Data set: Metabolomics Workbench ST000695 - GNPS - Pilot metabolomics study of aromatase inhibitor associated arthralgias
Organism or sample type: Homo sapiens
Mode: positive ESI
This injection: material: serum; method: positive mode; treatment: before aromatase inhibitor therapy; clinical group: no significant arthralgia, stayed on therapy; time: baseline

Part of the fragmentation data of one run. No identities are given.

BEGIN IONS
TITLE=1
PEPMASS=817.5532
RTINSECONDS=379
810.587 1
809.582 2
808.576 2
807.570 2
806.564 4
785.578 1
784.569 5
783.568 7
782.568 5
759.568 100
758.564 10
185.077 3
184.073 23
END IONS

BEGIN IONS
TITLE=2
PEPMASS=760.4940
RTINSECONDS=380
758.567 1
758.130 8
186.078 22
185.076 51
184.073 100
125.000 4
86.098 2
END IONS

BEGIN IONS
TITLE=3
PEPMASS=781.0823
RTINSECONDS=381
762.571 6
761.572 28
760.569 54
759.567 44
758.570 22
745.486 2
722.471 7
721.473 27
598.492 2
597.485 25
579.528 9
575.504 9
186.077 4
185.077 11
184.073 100
146.981 4
125.001 2
86.098 2
END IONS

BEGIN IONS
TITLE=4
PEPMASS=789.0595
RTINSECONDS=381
783.570 27
782.592 18
782.561 63
780.554 27
760.575 56
759.592 18
759.580 100
759.555 18
758.608 74
758.558 35
214.080 31
186.080 23
185.083 13
184.075 85
162.970 16
104.120 13
86.097 9
END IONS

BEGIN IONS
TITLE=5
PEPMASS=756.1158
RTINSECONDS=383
737.601 2
735.561 2
734.560 2
733.541 3
185.077 2
184.074 100
125.000 2
86.098 1
END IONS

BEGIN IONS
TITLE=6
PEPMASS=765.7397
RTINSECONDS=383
624.503 100
623.500 6
580.537 6
579.530 7
185.075 2
184.073 15
END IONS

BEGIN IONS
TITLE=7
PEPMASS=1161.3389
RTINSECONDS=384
1161.344 7
807.570 3
806.564 36
805.551 4
804.545 4
783.570 5
782.564 45
781.548 5
780.550 7
760.579 1
759.573 8
758.564 100
184.073 10
END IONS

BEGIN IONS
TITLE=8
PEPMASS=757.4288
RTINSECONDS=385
733.549 2
732.546 4
186.079 2
185.076 13
184.073 100
124.998 2
END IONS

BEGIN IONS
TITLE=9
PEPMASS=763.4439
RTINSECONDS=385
759.567 6
188.083 5
187.079 21
186.077 57
185.077 47
184.073 100
END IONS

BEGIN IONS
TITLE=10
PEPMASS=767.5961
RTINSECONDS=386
760.573 2
759.569 85
758.566 100
185.076 3
184.074 28
END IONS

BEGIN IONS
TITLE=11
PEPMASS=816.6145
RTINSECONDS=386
816.611 22
809.582 2
808.582 5
807.569 2
806.562 3
783.567 2
782.563 3
758.566 100
184.073 16
END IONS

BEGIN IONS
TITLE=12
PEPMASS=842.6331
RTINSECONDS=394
842.630 20
784.582 100
184.073 12
END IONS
